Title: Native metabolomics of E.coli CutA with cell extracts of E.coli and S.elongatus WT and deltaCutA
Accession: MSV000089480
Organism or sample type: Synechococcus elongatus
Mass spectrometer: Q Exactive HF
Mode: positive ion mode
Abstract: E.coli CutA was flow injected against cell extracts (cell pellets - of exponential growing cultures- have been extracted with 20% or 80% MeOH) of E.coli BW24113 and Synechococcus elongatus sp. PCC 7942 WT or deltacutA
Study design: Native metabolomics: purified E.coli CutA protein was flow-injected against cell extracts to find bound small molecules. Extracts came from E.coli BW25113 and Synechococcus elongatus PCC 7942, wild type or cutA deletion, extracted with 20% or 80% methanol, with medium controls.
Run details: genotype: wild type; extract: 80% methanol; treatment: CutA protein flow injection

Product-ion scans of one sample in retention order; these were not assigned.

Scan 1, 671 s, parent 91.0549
Mass | 91.0548 | 89.0025 | 88.0049 | 65.0394 | 59.9308 | 57.9355
RelativeIntensity | 1.00 | 0.18 | 0.24 | 0.19 | 0.04 | 0.13

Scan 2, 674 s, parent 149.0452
Mass | 149.0451 | 121.0282 | 93.0370 | 91.0582 | 75.0266 | 73.0474 | 65.0393
RelativeIntensity | 0.61 | 0.55 | 0.52 | 1.00 | 0.21 | 0.36 | 0.20

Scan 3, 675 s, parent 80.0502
Mass | 80.0501 | 53.9983 | 53.0030 | 52.0192
RelativeIntensity | 1.00 | 0.10 | 0.75 | 0.05

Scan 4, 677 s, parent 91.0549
Mass | 91.0548 | 89.0026 | 88.0049 | 75.9613 | 65.0393 | 59.9311 | 57.9356 | 56.9093
RelativeIntensity | 1.00 | 0.18 | 0.26 | 0.05 | 0.17 | 0.07 | 0.15 | 0.04

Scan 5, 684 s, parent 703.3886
Mass | 703.3885 | 561.2161 | 541.3351 | 499.5509 | 472.8065 | 429.4342 | 309.9396 | 303.3279 | 293.6913 | 233.9790 | 224.1310 | 217.2515 | 217.2253 | 63.0081
RelativeIntensity | 1.00 | 0.04 | 0.35 | 0.04 | 0.03 | 0.04 | 0.04 | 0.07 | 0.03 | 0.03 | 0.04 | 0.08 | 0.26 | 0.03

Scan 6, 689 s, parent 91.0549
Mass | 91.0548 | 89.0025 | 88.0050 | 65.0393 | 62.9499 | 60.0113 | 59.9310 | 57.9356
RelativeIntensity | 1.00 | 0.15 | 0.22 | 0.21 | 0.04 | 0.03 | 0.05 | 0.12

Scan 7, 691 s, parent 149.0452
Mass | 149.0451 | 132.9266 | 121.0396 | 121.0289 | 113.9805 | 93.0706 | 93.0373 | 91.0580 | 75.0268 | 73.0476 | 56.9865
RelativeIntensity | 0.50 | 0.16 | 0.19 | 0.82 | 0.17 | 0.21 | 0.34 | 1.00 | 0.25 | 0.49 | 0.15

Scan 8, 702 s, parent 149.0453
Mass | 149.0444 | 121.0290 | 93.0375 | 91.0580 | 75.0270 | 73.0475 | 65.0395
RelativeIntensity | 0.31 | 0.59 | 0.29 | 1.00 | 0.28 | 0.37 | 0.12

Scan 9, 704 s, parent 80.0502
Mass | 80.0501 | 65.0248 | 53.9982 | 53.0030
RelativeIntensity | 1.00 | 0.04 | 0.13 | 0.69

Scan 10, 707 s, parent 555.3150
Mass | 555.3141 | 495.2913 | 422.7393 | 301.0898 | 149.8879
RelativeIntensity | 1.00 | 0.14 | 0.06 | 0.34 | 0.06

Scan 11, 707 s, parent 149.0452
Mass | 149.0446 | 121.0284 | 107.0866 | 93.0700 | 93.0373 | 91.0580 | 75.0266 | 73.0474
RelativeIntensity | 0.45 | 0.72 | 0.21 | 0.24 | 0.45 | 1.00 | 0.23 | 0.54

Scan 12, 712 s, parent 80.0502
Mass | 80.0502 | 74.1347 | 72.4354 | 65.2191 | 53.9983 | 53.0030
RelativeIntensity | 1.00 | 0.04 | 0.05 | 0.05 | 0.14 | 0.63

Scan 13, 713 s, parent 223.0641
Mass | 223.0644 | 213.8939 | 207.0325 | 182.1058 | 149.0232 | 91.0575 | 77.0132 | 57.0705
RelativeIntensity | 0.43 | 0.17 | 0.25 | 0.17 | 1.00 | 0.24 | 0.17 | 0.16

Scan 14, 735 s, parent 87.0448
Mass | 87.0447 | 69.0707 | 59.0500 | 56.9656 | 55.0550
RelativeIntensity | 1.00 | 0.71 | 0.16 | 0.09 | 0.07

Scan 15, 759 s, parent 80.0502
Mass | 80.0502 | 53.9982 | 53.0030 | 50.9589 | 50.9312
RelativeIntensity | 1.00 | 0.20 | 0.82 | 0.06 | 0.05

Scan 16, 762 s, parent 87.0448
Mass | 87.0447 | 69.0706 | 59.0499 | 56.9655 | 55.0551
RelativeIntensity | 1.00 | 0.76 | 0.11 | 0.08 | 0.09

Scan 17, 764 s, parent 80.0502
Mass | 80.0502 | 73.3264 | 73.1937 | 63.3203 | 53.9983 | 53.0030 | 51.1597
RelativeIntensity | 1.00 | 0.05 | 0.05 | 0.05 | 0.13 | 0.73 | 0.04

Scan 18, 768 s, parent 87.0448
Mass | 87.0447 | 69.0706 | 59.0499 | 55.0550 | 53.0029
RelativeIntensity | 1.00 | 0.58 | 0.12 | 0.07 | 0.04

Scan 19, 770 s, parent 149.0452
Mass | 149.0452 | 144.8868 | 121.0390 | 121.0290 | 93.0375 | 91.0581 | 80.9151 | 75.0270 | 73.0476
RelativeIntensity | 0.44 | 0.17 | 0.20 | 0.71 | 0.45 | 1.00 | 0.16 | 0.31 | 0.54

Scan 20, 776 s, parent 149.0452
Mass | 149.0449 | 121.0392 | 121.0288 | 93.0373 | 91.0582 | 86.8844 | 75.0270 | 73.0474 | 66.9326 | 65.0395
RelativeIntensity | 0.47 | 0.24 | 0.67 | 0.35 | 1.00 | 0.13 | 0.24 | 0.40 | 0.14 | 0.21

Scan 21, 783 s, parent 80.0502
Mass | 80.0502 | 76.0435 | 64.0812 | 53.9982 | 53.0030
RelativeIntensity | 1.00 | 0.05 | 0.05 | 0.12 | 0.88

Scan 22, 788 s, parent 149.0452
Mass | 149.0448 | 142.0755 | 131.0855 | 121.0393 | 121.0286 | 93.0370 | 91.0581 | 77.8903 | 75.0264 | 73.0472 | 71.9596
RelativeIntensity | 0.72 | 0.17 | 0.19 | 0.25 | 0.58 | 0.45 | 1.00 | 0.20 | 0.27 | 0.72 | 0.19

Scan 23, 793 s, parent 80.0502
Mass | 80.0502 | 57.2535 | 53.9984 | 53.0030
RelativeIntensity | 1.00 | 0.04 | 0.16 | 0.84

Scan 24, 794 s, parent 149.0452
Mass | 149.0447 | 123.9156 | 121.0382 | 121.0290 | 93.0370 | 91.0581 | 87.8939 | 75.0266 | 73.0475 | 65.0394
RelativeIntensity | 0.52 | 0.15 | 0.20 | 0.81 | 0.44 | 1.00 | 0.15 | 0.18 | 0.54 | 0.20

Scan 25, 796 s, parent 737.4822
Mass | 737.4826 | 497.3073 | 489.8764 | 481.2416 | 452.9391 | 263.1615 | 185.0798 | 97.0295 | 85.9839 | 85.0289
RelativeIntensity | 1.00 | 0.32 | 0.05 | 0.12 | 0.04 | 0.09 | 0.05 | 0.06 | 0.05 | 0.04

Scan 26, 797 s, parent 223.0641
Mass | 223.0649 | 217.4283 | 155.8840 | 110.3585 | 99.2312 | 98.1655 | 93.6617 | 73.0477 | 61.5755
RelativeIntensity | 0.18 | 1.00 | 0.11 | 0.11 | 0.09 | 0.10 | 0.08 | 0.09 | 0.09

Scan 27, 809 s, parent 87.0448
Mass | 87.0447 | 69.0707 | 59.0498 | 56.9657 | 55.0549
RelativeIntensity | 1.00 | 0.61 | 0.12 | 0.03 | 0.11

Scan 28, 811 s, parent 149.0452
Mass | 149.0450 | 146.0248 | 134.1474 | 121.0388 | 121.0285 | 93.0369 | 91.0583 | 75.0269 | 73.0475 | 65.0391
RelativeIntensity | 0.57 | 0.17 | 0.18 | 0.24 | 0.67 | 0.34 | 1.00 | 0.28 | 0.41 | 0.30

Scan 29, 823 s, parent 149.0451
Mass | 149.0450 | 121.0392 | 121.0288 | 93.0374 | 91.0580 | 76.9131 | 75.0269 | 73.0475
RelativeIntensity | 0.50 | 0.20 | 0.69 | 0.36 | 1.00 | 0.19 | 0.42 | 0.47

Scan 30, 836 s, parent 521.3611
Mass | 228.0210 | 226.0607 | 225.0531 | 211.0361 | 66.0669
RelativeIntensity | 0.06 | 1.00 | 0.31 | 0.10 | 0.04

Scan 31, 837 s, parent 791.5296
Mass | 791.5297 | 523.3250 | 509.2723 | 291.1918 | 228.0128 | 147.8407 | 137.1342 | 97.0288 | 74.0970 | 64.8829
RelativeIntensity | 1.00 | 0.15 | 0.11 | 0.07 | 0.07 | 0.05 | 0.05 | 0.06 | 0.14 | 0.07

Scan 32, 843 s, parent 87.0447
Mass | 87.0448 | 69.0707 | 66.0571 | 59.0500 | 55.0550
RelativeIntensity | 1.00 | 0.69 | 0.04 | 0.11 | 0.06

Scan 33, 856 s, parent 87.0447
Mass | 87.0447 | 69.0707 | 59.0499 | 56.9656 | 55.0550
RelativeIntensity | 1.00 | 0.61 | 0.14 | 0.06 | 0.08

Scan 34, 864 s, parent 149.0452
Mass | 149.0451 | 121.0288 | 93.0372 | 91.0580 | 73.0472
RelativeIntensity | 0.60 | 0.85 | 0.40 | 1.00 | 0.54

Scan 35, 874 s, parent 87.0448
Mass | 87.0447 | 69.0706 | 59.0501 | 56.9654 | 55.0551
RelativeIntensity | 1.00 | 0.65 | 0.13 | 0.05 | 0.09

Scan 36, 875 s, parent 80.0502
Mass | 80.0501 | 76.2670 | 62.3615 | 59.3659 | 53.9982 | 53.0030
RelativeIntensity | 1.00 | 0.05 | 0.05 | 0.05 | 0.16 | 0.92

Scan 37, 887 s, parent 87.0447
Mass | 87.0448 | 69.0706 | 59.0499 | 56.9655 | 55.0551
RelativeIntensity | 1.00 | 0.62 | 0.15 | 0.06 | 0.11

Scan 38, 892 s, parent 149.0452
Mass | 149.0450 | 131.0495 | 121.0382 | 121.0284 | 93.0536 | 93.0370 | 91.0580 | 75.0266 | 73.0475 | 65.0395
RelativeIntensity | 0.39 | 0.15 | 0.15 | 0.53 | 0.14 | 0.43 | 1.00 | 0.25 | 0.42 | 0.13

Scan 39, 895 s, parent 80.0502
Mass | 80.0502 | 53.9982 | 53.0030 | 51.1742
RelativeIntensity | 1.00 | 0.12 | 0.74 | 0.05

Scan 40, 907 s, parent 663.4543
Mass | 607.3931 | 551.3305 | 495.2661 | 439.2033 | 383.1404 | 370.3778 | 327.0788 | 228.0060 | 57.0707 | 55.0285
RelativeIntensity | 0.09 | 0.38 | 1.00 | 0.66 | 0.55 | 0.05 | 0.46 | 0.06 | 0.25 | 0.05

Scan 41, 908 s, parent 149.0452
Mass | 149.0449 | 121.0287 | 93.0370 | 91.0581 | 75.0269 | 73.0473 | 65.0393
RelativeIntensity | 0.42 | 0.57 | 0.59 | 1.00 | 0.27 | 0.38 | 0.28

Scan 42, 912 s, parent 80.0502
Mass | 80.0502 | 64.1494 | 63.3835 | 53.9983 | 53.0030 | 50.4295
RelativeIntensity | 1.00 | 0.05 | 0.06 | 0.15 | 0.92 | 0.05

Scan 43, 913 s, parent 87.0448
Mass | 87.0448 | 69.0706 | 59.0500 | 55.0550
RelativeIntensity | 1.00 | 0.79 | 0.14 | 0.07

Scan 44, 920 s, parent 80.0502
Mass | 80.0502 | 76.9336 | 59.9310 | 53.9981 | 53.0030
RelativeIntensity | 1.00 | 0.24 | 0.17 | 0.11 | 0.82

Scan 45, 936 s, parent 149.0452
Mass | 149.0452 | 121.0284 | 107.9062 | 94.9615 | 93.0372 | 91.0582 | 75.0265 | 73.0478
RelativeIntensity | 0.55 | 0.58 | 0.36 | 0.23 | 0.65 | 1.00 | 0.24 | 0.46

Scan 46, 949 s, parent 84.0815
Mass | 84.0814 | 72.0285 | 60.9586 | 57.9378 | 56.9654 | 56.0501
RelativeIntensity | 1.00 | 0.09 | 0.08 | 0.08 | 0.09 | 0.14

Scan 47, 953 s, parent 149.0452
Mass | 149.0450 | 135.1168 | 125.9167 | 121.0285 | 115.9701 | 107.9069 | 93.0371 | 91.0581 | 75.0270 | 73.0475 | 72.0559
RelativeIntensity | 0.57 | 0.15 | 0.16 | 0.50 | 0.25 | 0.24 | 0.41 | 1.00 | 0.22 | 0.38 | 0.16

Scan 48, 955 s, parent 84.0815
Mass | 84.0814 | 56.9655 | 56.0503 | 55.0550
RelativeIntensity | 1.00 | 0.10 | 0.13 | 0.11

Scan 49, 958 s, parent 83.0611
Mass | 83.0611 | 56.0503 | 55.0550
RelativeIntensity | 0.96 | 1.00 | 0.14

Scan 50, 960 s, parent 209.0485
Mass | 188.6579 | 142.4345 | 119.0845 | 116.4829 | 103.4808 | 62.7454 | 61.7519
RelativeIntensity | 0.96 | 0.87 | 0.80 | 0.90 | 0.94 | 0.74 | 1.00

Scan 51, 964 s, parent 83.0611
Mass | 83.0610 | 56.0503 | 55.0550
RelativeIntensity | 0.88 | 1.00 | 0.14

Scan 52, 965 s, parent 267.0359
Mass | 267.0323 | 265.0208 | 252.9834 | 229.0021 | 227.9740 | 227.0229 | 94.8876 | 91.0582 | 73.0476
RelativeIntensity | 0.30 | 0.21 | 0.23 | 0.32 | 0.18 | 0.17 | 0.15 | 1.00 | 0.70

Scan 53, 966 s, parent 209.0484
Mass | 209.0488 | 204.0913 | 131.9570 | 125.0822
RelativeIntensity | 0.92 | 0.27 | 0.26 | 1.00

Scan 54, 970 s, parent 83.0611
Mass | 83.0611 | 56.0503 | 55.0550
RelativeIntensity | 0.78 | 1.00 | 0.10

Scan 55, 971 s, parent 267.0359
Mass | 267.0325 | 265.0211 | 252.9831 | 247.0127 | 229.0018 | 91.0579 | 73.0475 | 53.9044
RelativeIntensity | 0.18 | 0.11 | 0.16 | 0.17 | 0.21 | 1.00 | 0.61 | 0.11

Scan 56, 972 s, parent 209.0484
Mass | 209.0479 | 125.0824 | 53.0482
RelativeIntensity | 0.53 | 1.00 | 0.21

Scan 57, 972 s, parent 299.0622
Mass | 299.0624 | 285.0291 | 221.8431 | 154.9974 | 145.1299 | 91.0578
RelativeIntensity | 0.70 | 1.00 | 0.66 | 0.18 | 0.19 | 0.43

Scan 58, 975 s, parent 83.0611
Mass | 83.0611 | 56.0503 | 55.0550
RelativeIntensity | 0.80 | 1.00 | 0.13

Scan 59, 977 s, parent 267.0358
Mass | 252.9839 | 229.0020 | 227.0210 | 224.1742 | 170.0466 | 91.0579 | 73.0474
RelativeIntensity | 0.17 | 0.19 | 0.14 | 0.30 | 0.17 | 1.00 | 0.74

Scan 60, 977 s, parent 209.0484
Mass | 209.0485 | 162.9061 | 150.8583 | 125.0829
RelativeIntensity | 0.39 | 0.17 | 0.13 | 1.00

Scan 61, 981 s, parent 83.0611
Mass | 83.0611 | 56.0503 | 55.0551
RelativeIntensity | 0.84 | 1.00 | 0.14

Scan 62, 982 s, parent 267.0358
Mass | 267.0324 | 265.0216 | 252.9841 | 229.0016 | 225.2335 | 198.0739 | 91.0581 | 73.0475
RelativeIntensity | 0.17 | 0.23 | 0.22 | 0.26 | 0.18 | 0.11 | 1.00 | 0.55

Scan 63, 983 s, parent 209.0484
Mass | 209.0472 | 207.0337 | 167.0931 | 125.0826 | 125.0125
RelativeIntensity | 0.39 | 0.27 | 0.25 | 1.00 | 0.18

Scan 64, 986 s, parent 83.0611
Mass | 83.0610 | 56.0503 | 55.0550
RelativeIntensity | 0.79 | 1.00 | 0.13

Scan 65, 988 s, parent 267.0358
Mass | 267.0319 | 258.2272 | 252.9832 | 229.0025 | 227.9880 | 227.0226 | 142.0811 | 119.8934 | 107.1304 | 103.0423 | 91.0580 | 73.0475
RelativeIntensity | 0.18 | 0.10 | 0.11 | 0.28 | 0.14 | 0.21 | 0.10 | 0.10 | 0.09 | 0.09 | 1.00 | 0.63

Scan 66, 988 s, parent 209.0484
Mass | 209.0486 | 125.0826 | 50.0412
RelativeIntensity | 0.72 | 1.00 | 0.24

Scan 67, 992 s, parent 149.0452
Mass | 149.0447 | 131.0329 | 121.1012 | 121.0649 | 121.0384 | 121.0291 | 93.0706 | 93.0543 | 93.0369 | 91.0582 | 75.0268 | 73.0475 | 67.0298 | 65.0393
RelativeIntensity | 0.09 | 0.04 | 0.03 | 0.04 | 0.04 | 0.18 | 0.03 | 0.05 | 0.12 | 0.28 | 0.07 | 0.13 | 1.00 | 0.04

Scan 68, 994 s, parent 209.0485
Mass | 209.0483 | 167.0931 | 131.0657 | 125.0826
RelativeIntensity | 0.46 | 0.29 | 0.16 | 1.00

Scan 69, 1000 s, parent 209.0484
Mass | 209.0485 | 177.8830 | 125.0830 | 69.9482
RelativeIntensity | 0.36 | 0.15 | 1.00 | 0.12

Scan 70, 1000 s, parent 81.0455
Mass | 81.0455 | 79.0550 | 54.0346
RelativeIntensity | 0.34 | 0.11 | 1.00

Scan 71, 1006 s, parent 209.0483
Mass | 209.0491 | 130.4931 | 125.0825 | 106.1568 | 83.2712 | 66.6254
RelativeIntensity | 0.56 | 0.36 | 1.00 | 0.34 | 0.32 | 0.29

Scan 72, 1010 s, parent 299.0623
Mass | 299.0627 | 285.0292 | 268.9966 | 226.0511 | 106.0472 | 62.9780
RelativeIntensity | 0.71 | 1.00 | 0.21 | 0.26 | 0.13 | 0.14

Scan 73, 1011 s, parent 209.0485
Mass | 209.0485 | 125.0828 | 92.0444
RelativeIntensity | 1.00 | 0.76 | 0.39

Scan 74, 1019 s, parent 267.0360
Mass | 252.9815 | 247.0120 | 228.9997 | 91.0581 | 86.9882 | 73.0476
RelativeIntensity | 0.15 | 0.16 | 0.28 | 1.00 | 0.10 | 0.64
